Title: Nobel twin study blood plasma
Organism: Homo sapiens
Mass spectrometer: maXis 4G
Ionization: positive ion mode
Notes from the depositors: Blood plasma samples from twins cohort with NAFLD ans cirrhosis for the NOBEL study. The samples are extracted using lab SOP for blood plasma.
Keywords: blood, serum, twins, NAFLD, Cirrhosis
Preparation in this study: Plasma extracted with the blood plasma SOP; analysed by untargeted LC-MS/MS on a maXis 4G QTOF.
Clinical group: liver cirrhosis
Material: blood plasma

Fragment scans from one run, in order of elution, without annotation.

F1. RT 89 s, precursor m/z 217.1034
84.929|13
84.959|15
86.094|17
107.045|16
112.112|18
135.045|13
143.924|13
145.066|13
151.935|16
157.010|19
164.152|13
170.118|15
174.073|17
182.108|13
190.996|19
199.106|22
200.126|21
217.104|100

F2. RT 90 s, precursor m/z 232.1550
85.027|92
86.095|73
98.974|14
101.003|15
101.064|14
126.003|11
128.984|13
135.063|13
143.999|12
146.997|10
171.060|18
173.082|30
185.170|14
188.070|12
203.979|11
204.050|11
216.951|17
232.155|100

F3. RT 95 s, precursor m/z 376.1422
85.027|2
101.022|2
156.084|7
181.069|3
188.072|3
200.056|2
200.110|66
201.112|6
202.107|3
205.094|3
225.979|2
233.070|1
244.115|2
270.111|1
356.773|1
376.141|100

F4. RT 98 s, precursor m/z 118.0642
78.999|4
97.965|2
98.993|2
113.961|3
115.060|3
116.074|2
118.064|100

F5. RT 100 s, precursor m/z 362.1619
112.967|3
124.051|12
129.100|4
156.092|5
161.044|3
169.007|4
170.999|4
181.071|60
182.053|5
188.067|4
200.109|83
200.958|3
201.115|9
202.112|5
237.016|3
251.215|3
328.203|3
362.163|100

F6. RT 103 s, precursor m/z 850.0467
164.960|17
167.085|14
216.954|11
225.101|14
245.932|12
287.963|12
359.061|11
436.935|13
543.967|11
563.974|13
567.020|12
615.281|12
636.009|15
656.979|11
675.973|23
808.000|100
808.996|16
850.045|23

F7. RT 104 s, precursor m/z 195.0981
82.945|8
92.050|12
128.985|10
129.003|13
132.038|13
133.018|6
135.045|14
136.933|10
138.068|13
153.053|14
177.058|5
177.096|13
181.033|24
181.944|14
195.095|100

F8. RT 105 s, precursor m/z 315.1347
127.063|12
133.083|12
181.080|25
200.108|15
210.090|16
216.121|19
224.105|17
226.088|20
226.121|16
238.090|12
244.030|14
256.107|23
259.140|13
269.127|13
280.107|14
297.127|13
298.110|23
315.135|100

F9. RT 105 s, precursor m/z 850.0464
154.090|6
177.039|5
227.928|5
245.932|8
325.004|5
360.905|5
479.100|7
482.951|5
538.148|4
620.012|6
635.961|5
641.992|6
655.955|6
672.784|5
719.140|6
808.001|100
809.012|9
850.048|15

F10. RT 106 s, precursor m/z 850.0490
175.031|17
189.943|8
213.087|8
227.124|9
300.160|12
319.938|8
337.941|10
340.940|13
354.958|9
469.976|11
507.026|8
565.959|8
579.020|9
613.324|11
650.982|9
669.232|9
808.002|100
809.008|38

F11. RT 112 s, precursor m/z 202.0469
99.045|6
101.061|6
105.036|6
109.067|5
115.980|4
121.987|4
125.958|5
130.927|4
137.957|7
141.961|9
145.065|5
146.058|10
165.983|7
176.028|6
179.003|8
183.067|5
200.109|7
202.049|100

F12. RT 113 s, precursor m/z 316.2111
85.025|9
102.090|20
123.114|9
125.028|6
130.155|6
143.089|5
155.957|5
159.063|7
184.045|6
193.038|5
195.100|6
210.090|5
231.024|9
233.105|7
241.074|7
246.044|6
263.756|5
316.213|100

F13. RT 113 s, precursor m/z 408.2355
86.096|20
110.068|17
166.083|15
169.095|16
198.948|13
202.128|14
217.076|24
274.029|14
299.988|13
313.001|17
328.839|16
330.106|16
338.136|15
358.099|25
373.171|17
380.225|24
381.235|15
408.234|100

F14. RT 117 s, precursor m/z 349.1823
84.079|8
110.070|10
120.084|5
161.097|5
171.100|5
187.059|6
214.042|6
224.874|5
247.052|5
257.062|5
257.164|7
287.103|5
287.159|8
294.317|5
300.078|5
347.140|7
347.167|12
349.183|100

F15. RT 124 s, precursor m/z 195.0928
96.019|7
110.068|11
111.966|7
133.096|7
133.961|8
134.006|8
136.052|6
137.055|9
138.065|8
139.072|5
149.095|7
154.967|4
164.059|10
178.121|7
179.072|7
179.120|8
195.092|100

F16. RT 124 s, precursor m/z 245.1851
86.095|100
87.097|5
101.056|2
125.094|3
132.101|8
167.071|3
180.976|3
181.007|2
183.095|3
199.175|3
201.003|4
203.014|3
215.023|3
228.159|3
238.042|3
245.187|62

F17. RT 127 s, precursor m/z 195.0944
133.082|18
135.044|6
138.059|7
139.059|6
139.074|8
165.003|6
165.976|6
169.077|9
172.977|7
195.093|100

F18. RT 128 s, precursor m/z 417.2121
107.066|5
130.155|6
155.083|6
211.249|7
212.917|6
215.119|5
270.148|7
281.092|6
301.364|5
305.864|6
312.966|6
320.159|26
331.030|6
371.223|6
373.987|7
390.003|6
399.190|6
417.214|100

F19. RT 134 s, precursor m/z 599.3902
102.091|26
123.113|6
128.111|6
135.025|7
158.988|7
216.122|16
299.209|8
346.940|6
422.119|6
424.120|10
433.699|6
444.944|7
453.135|10
506.145|9
556.863|7
589.155|6
597.361|6
599.390|100

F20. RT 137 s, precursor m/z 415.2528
86.096|43
89.060|83
91.075|46
94.972|49
123.119|56
155.971|46
202.104|100
203.112|77
244.091|51
264.128|51
270.004|45
339.231|54
353.198|56
354.010|44
373.082|48
386.169|59
396.885|49
415.248|98

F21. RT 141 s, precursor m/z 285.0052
117.057|12
118.060|3
130.064|5
143.072|13
158.081|10
159.067|4
211.990|5
220.981|4
223.971|21
224.965|4
225.969|35
226.974|3
238.999|6
265.982|22
266.987|10
267.978|100
268.985|9
285.007|18

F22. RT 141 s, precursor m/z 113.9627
83.958|3
100.943|3
113.963|100

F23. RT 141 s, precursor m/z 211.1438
84.960|13
98.063|6
108.990|5
114.091|11
130.059|4
135.115|4
136.075|6
138.125|7
144.960|8
156.057|5
167.106|8
167.161|5
170.056|5
183.150|14
193.124|5
195.112|4
200.071|6
211.145|100

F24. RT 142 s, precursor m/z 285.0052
117.056|12
130.065|4
143.073|15
145.051|4
169.050|3
207.973|4
211.989|6
222.980|3
223.970|22
225.969|35
226.973|4
239.001|9
265.981|35
266.986|10
267.979|100
268.981|13
283.123|4
285.006|17

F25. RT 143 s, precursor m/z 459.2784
89.058|100
133.084|100
155.078|21
177.110|18
179.123|22
213.092|18
225.129|16
265.171|19
283.183|22
292.145|23
309.186|26
327.222|19
375.360|16
375.652|18
376.101|18
415.262|26
442.283|16
459.283|89

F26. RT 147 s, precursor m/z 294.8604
83.085|63
85.066|94
101.061|51
102.091|46
103.094|53
123.116|67
125.025|54
184.136|60
186.962|45
189.092|46
202.108|100
204.071|45
223.056|47
224.021|61
224.174|72
239.135|57
253.012|65
269.025|54

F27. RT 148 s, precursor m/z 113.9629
95.043|13
99.990|17
110.921|3
113.963|100

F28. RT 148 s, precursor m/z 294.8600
76.970|28
80.944|20
81.069|24
84.078|21
102.089|21
108.097|20
116.973|20
119.018|25
123.109|35
125.031|22
143.092|42
156.097|24
186.041|21
193.138|22
194.057|28
202.111|100
293.143|33
294.862|96

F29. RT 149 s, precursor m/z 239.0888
99.080|11
122.097|6
132.963|6
139.029|3
141.959|6
152.934|5
163.079|11
181.085|15
191.984|9
193.196|11
198.016|12
198.963|10
218.059|9
219.938|9
232.003|14
232.974|5
234.033|13
239.091|100

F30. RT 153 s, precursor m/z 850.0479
227.104|7
227.154|6
273.126|8
274.092|6
305.119|9
329.985|7
368.972|7
426.110|6
455.898|6
502.801|7
598.836|9
655.968|8
675.971|9
720.551|6
755.346|9
807.998|100
808.993|12
820.544|8
